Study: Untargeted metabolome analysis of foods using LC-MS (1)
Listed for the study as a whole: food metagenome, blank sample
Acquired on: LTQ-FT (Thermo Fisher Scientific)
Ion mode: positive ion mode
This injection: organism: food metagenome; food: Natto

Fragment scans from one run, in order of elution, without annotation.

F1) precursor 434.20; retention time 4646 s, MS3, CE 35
219.305(5)
237.211(44)
280.281(11)
286.210(2)
335.176(6)
339.075(2)
357.480(2)
362.309(2)
363.436(4)
391.228(100)
404.950(3)
406.242(35)
416.432(18)

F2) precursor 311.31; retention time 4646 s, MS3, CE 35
122.984(100)
135.102(48)
137.044(51)
172.787(20)
177.136(20)
195.023(37)
237.169(85)

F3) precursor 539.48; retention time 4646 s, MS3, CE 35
377.417(100)

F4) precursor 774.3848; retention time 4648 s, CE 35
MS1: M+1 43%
337.083(16)
347.292(15)
365.125(36)
410.322(23)
512.314(100)
530.986(4)
591.256(4)
735.558(3)
755.669(3)

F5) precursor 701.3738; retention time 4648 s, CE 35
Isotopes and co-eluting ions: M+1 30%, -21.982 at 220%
539.419(100)
540.528(19)
683.317(15)
684.308(9)

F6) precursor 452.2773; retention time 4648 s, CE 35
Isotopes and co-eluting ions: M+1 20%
311.322(46)
367.396(3)
391.085(6)
416.814(3)
434.284(100)
442.955(2)

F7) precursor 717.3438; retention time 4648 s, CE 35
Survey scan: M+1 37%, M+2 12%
355.124(11)
377.386(20)
505.591(23)
516.342(12)
551.988(14)
595.296(12)
608.329(18)
636.348(14)
638.260(18)
639.398(15)
640.427(11)
643.565(15)
644.381(20)
657.198(25)
658.387(21)
665.387(20)
671.507(32)
677.452(14)
681.625(36)
689.402(13)
690.110(19)
692.154(15)
694.902(21)
698.456(57)
699.498(100)
700.511(17)
703.274(18)
707.689(26)

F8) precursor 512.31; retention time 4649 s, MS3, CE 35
337.190(10)
347.237(3)
365.219(100)
484.193(2)
494.299(8)

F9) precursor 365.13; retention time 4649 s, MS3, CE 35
190.117(4)
337.221(100)

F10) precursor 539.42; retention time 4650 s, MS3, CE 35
352.908(30)
376.995(100)
378.276(53)
483.271(72)

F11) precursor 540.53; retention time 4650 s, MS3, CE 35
158.610(100)

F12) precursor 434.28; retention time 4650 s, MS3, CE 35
237.139(24)
280.564(3)
298.110(2)
311.660(6)
347.854(11)
363.577(4)
387.786(15)
391.134(100)
416.292(39)

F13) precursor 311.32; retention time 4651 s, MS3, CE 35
97.000(45)
103.257(12)
111.160(25)
121.184(58)
123.047(53)
135.095(100)
137.280(35)
139.026(13)
148.831(17)
151.075(60)
152.765(12)
163.061(18)
173.072(32)
182.958(16)
195.238(30)
200.421(22)
219.317(18)
222.292(8)
236.968(26)
253.339(43)
275.433(33)
293.356(9)

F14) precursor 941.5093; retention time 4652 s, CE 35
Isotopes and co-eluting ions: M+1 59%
350.994(7)
437.340(9)
541.040(8)
542.320(7)
563.583(12)
617.049(21)
621.563(10)
631.881(7)
654.601(10)
663.360(13)
671.343(7)
696.814(12)
704.962(19)
721.388(9)
722.578(13)
723.448(12)
737.740(6)
738.593(6)
773.382(7)
780.557(7)
798.007(16)
823.192(10)
882.737(7)
897.694(20)
907.103(5)
911.186(35)
924.205(12)
925.509(100)

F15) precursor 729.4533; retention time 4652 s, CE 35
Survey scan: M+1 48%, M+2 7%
331.144(3)
430.249(36)
515.379(4)
543.373(100)
640.589(2)

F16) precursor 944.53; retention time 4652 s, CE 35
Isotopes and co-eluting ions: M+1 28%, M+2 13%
356.141(14)
373.688(16)
414.305(36)
441.139(11)
508.331(10)
524.489(17)
543.128(12)
565.412(16)
567.535(18)
576.330(11)
616.609(9)
650.623(8)
684.468(18)
745.481(25)
762.898(14)
778.316(13)
782.406(27)
814.402(18)
859.073(42)
878.855(15)
894.694(9)
899.882(62)
903.635(100)
912.284(30)
925.976(61)
927.139(39)
931.785(9)
932.470(25)

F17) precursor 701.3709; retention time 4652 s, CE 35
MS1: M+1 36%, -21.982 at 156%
269.206(4)
313.023(3)
539.473(100)
540.407(17)
665.329(3)
683.286(56)
684.348(20)

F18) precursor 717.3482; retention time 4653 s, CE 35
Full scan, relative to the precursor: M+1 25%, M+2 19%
280.974(18)
407.455(13)
426.481(15)
436.410(32)
455.301(17)
505.346(31)
563.012(24)
569.377(16)
585.202(14)
586.308(32)
595.854(18)
599.566(21)
615.183(15)
626.631(16)
640.460(15)
644.471(20)
645.916(38)
647.619(33)
648.992(26)
671.384(14)
680.336(27)
681.196(41)
685.295(29)
689.561(17)
698.370(43)
699.274(100)
700.236(29)
708.784(21)

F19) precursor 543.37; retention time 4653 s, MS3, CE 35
331.067(9)
430.266(100)
515.353(5)

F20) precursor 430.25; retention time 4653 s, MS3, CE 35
156.052(4)
303.132(5)
330.543(4)
331.153(100)
402.257(2)
412.250(11)

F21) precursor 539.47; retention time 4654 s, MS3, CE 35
226.830(9)
259.071(29)
377.407(100)
378.406(53)
521.665(73)

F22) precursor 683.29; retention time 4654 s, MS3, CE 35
235.209(29)
261.169(11)
269.150(22)
297.196(15)
299.253(14)
311.309(26)
339.455(14)
355.176(16)
357.019(100)
366.312(63)
387.178(41)
414.026(23)
419.389(9)
429.038(50)
441.236(28)
491.763(36)
577.303(20)
579.308(71)
636.576(71)
639.534(15)
654.487(24)
665.711(30)

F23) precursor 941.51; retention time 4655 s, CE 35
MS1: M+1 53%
355.061(19)
467.292(15)
592.709(7)
607.551(11)
610.056(22)
695.344(36)
696.463(7)
709.314(8)
746.570(15)
750.390(15)
752.173(9)
765.334(22)
782.398(9)
794.715(33)
795.474(31)
798.595(13)
806.683(8)
811.290(13)
825.956(54)
838.402(30)
841.355(7)
849.576(48)
879.653(100)
884.222(23)
897.159(44)
898.650(14)
906.015(10)
923.701(10)

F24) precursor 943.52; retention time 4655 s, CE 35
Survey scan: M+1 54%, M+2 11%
423.255(28)
504.283(41)
523.912(58)
565.293(23)
599.503(49)
614.574(23)
700.954(23)
713.568(25)
725.646(34)
785.082(32)
791.159(26)
799.420(76)
800.441(25)
812.909(45)
815.276(40)
856.213(100)
860.371(42)
879.016(44)
902.131(45)
906.013(76)
906.917(33)
907.675(24)
910.653(24)
913.209(30)
923.319(62)
924.499(24)
925.673(65)
929.085(35)

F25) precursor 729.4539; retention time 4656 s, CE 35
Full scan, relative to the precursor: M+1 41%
331.140(3)
430.270(35)
515.430(3)
543.342(100)
711.222(3)

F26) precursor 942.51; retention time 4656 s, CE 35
602.418(88)
647.425(50)
658.206(78)
672.076(35)
677.555(60)
694.170(41)
698.500(41)
720.696(51)
738.520(35)
767.071(83)
779.599(33)
805.430(45)
816.742(42)
823.022(35)
834.608(52)
836.094(71)
856.155(85)
860.485(41)
863.974(74)
872.060(33)
882.912(64)
888.629(55)
897.753(99)
899.059(100)
902.405(49)
906.438(48)
908.921(39)
924.912(51)

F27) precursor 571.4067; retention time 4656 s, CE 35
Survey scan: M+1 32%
412.449(2)
428.412(4)
439.716(4)
440.345(100)
553.334(6)

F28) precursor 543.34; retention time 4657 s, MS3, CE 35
313.185(2)
331.121(4)
430.313(100)
515.226(10)

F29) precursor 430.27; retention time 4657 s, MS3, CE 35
303.352(6)
331.265(100)
412.170(4)

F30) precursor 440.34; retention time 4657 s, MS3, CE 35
341.402(8)
412.232(100)
412.941(2)

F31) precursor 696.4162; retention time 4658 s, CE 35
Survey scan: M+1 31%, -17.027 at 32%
355.186(100)
410.251(14)
416.683(7)
446.112(9)
456.496(11)
464.387(13)
474.989(11)
492.485(9)
506.468(9)
516.971(24)
534.068(16)
549.996(23)
555.433(22)
567.522(7)
579.763(19)
599.849(15)
604.047(7)
622.984(9)
642.212(9)
643.240(17)
650.405(8)
652.525(13)
660.946(30)
661.584(16)
677.674(42)
678.374(46)
679.101(21)
687.099(30)

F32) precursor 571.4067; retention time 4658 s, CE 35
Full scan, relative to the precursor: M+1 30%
412.411(4)
440.365(100)
454.299(3)
553.485(8)

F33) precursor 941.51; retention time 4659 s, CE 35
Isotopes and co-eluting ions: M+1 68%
351.799(18)
473.229(25)
527.421(25)
566.607(20)
603.796(19)
631.541(14)
665.314(15)
701.238(28)
714.518(24)
739.384(14)
751.898(14)
775.548(13)
786.438(13)
794.386(21)
821.090(19)
827.409(13)
828.432(17)
835.971(52)
843.641(18)
845.281(21)
869.697(16)
884.460(56)
889.654(28)
905.323(100)
915.812(50)
922.767(14)
923.985(41)
926.276(86)

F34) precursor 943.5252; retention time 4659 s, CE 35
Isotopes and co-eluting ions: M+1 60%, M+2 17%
337.158(16)
440.420(34)
596.898(25)
632.706(15)
676.905(16)
681.106(24)
714.413(25)
764.579(18)
784.488(14)
800.455(14)
803.754(38)
804.543(44)
813.252(41)
828.742(30)
835.878(15)
844.117(18)
850.872(18)
870.683(33)
883.562(38)
900.656(20)
904.018(49)
908.225(20)
911.695(38)
912.814(16)
916.824(42)
926.420(100)
927.283(23)
932.364(46)

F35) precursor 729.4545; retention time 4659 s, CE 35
331.222(4)
430.231(29)
515.432(4)
543.401(100)
608.492(2)

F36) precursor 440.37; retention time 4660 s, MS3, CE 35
341.261(7)
412.287(100)

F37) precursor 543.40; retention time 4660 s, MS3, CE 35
313.294(3)
331.142(5)
412.190(2)
430.259(100)
515.286(4)

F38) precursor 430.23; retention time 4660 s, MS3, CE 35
256.106(4)
303.101(5)
313.169(5)
331.183(100)
412.207(11)

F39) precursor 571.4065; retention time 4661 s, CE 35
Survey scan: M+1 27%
412.337(5)
440.246(100)
553.430(7)

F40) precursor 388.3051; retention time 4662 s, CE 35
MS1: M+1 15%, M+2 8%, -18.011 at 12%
342.219(2)
370.242(100)
371.230(3)
378.713(3)

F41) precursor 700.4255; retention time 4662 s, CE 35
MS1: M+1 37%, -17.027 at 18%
257.212(3)
265.003(2)
271.218(3)
309.341(5)
347.204(5)
353.131(6)
397.190(5)
441.337(4)
444.938(3)
489.402(3)
539.510(78)
551.231(2)
553.506(3)
559.638(4)
570.370(6)
579.426(6)
587.787(3)
595.074(7)
630.442(4)
639.508(6)
678.012(3)
678.994(3)
681.612(3)
682.696(42)
683.387(100)
691.638(6)

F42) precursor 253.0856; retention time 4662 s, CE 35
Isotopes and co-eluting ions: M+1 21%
80.894(5)
94.987(7)
97.881(4)
109.113(4)
109.957(4)
126.846(5)
129.165(9)
135.137(4)
136.930(7)
138.013(7)
150.981(87)
165.192(11)
167.194(5)
170.089(7)
193.097(6)
194.959(4)
197.142(9)
199.243(4)
210.895(9)
216.189(15)
217.020(17)
223.815(7)
225.096(13)
226.233(7)
232.141(5)
235.180(100)
238.035(17)
244.309(9)

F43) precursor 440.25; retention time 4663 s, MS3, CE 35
341.305(8)
412.332(100)

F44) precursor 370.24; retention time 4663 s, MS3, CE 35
119.991(29)
233.071(12)
239.189(2)
251.383(6)
269.372(2)
282.344(6)
324.268(9)
341.764(4)
352.392(100)

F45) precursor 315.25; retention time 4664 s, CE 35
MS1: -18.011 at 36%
169.097(2)
187.029(4)
269.128(2)
279.218(32)
297.182(100)
298.077(2)

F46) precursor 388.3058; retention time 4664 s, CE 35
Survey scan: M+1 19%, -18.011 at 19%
289.988(3)
291.331(5)
299.950(2)
303.005(3)
333.377(3)
339.238(2)
344.695(2)
352.360(6)
360.232(5)
366.859(3)
370.330(100)
371.296(7)
377.006(4)
378.712(7)
379.754(4)

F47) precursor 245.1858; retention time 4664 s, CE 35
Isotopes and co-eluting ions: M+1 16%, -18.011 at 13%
85.974(100)
119.947(13)
131.967(12)
197.108(34)
199.136(48)
217.015(22)
227.104(51)
228.029(6)

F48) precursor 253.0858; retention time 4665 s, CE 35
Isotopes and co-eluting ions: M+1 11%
98.885(11)
128.846(10)
151.039(73)
151.958(37)
152.860(8)
166.794(20)
185.229(4)
207.021(7)
217.252(39)
235.218(100)
236.112(7)
238.052(39)
242.176(8)

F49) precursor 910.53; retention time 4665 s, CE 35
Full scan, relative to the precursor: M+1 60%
302.286(18)
436.321(27)
509.171(17)
566.313(62)
591.917(25)
595.464(48)
620.370(60)
638.292(31)
676.843(19)
682.122(19)
692.414(23)
710.412(17)
726.815(22)
736.839(20)
738.497(61)
747.593(34)
790.278(17)
793.034(24)
802.391(21)
810.453(57)
817.203(30)
829.545(21)
844.394(20)
870.657(28)
873.320(19)
874.546(19)
875.557(20)
892.169(100)

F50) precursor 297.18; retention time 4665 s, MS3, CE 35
261.201(4)
279.194(100)

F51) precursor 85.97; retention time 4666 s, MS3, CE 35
68.933(100)
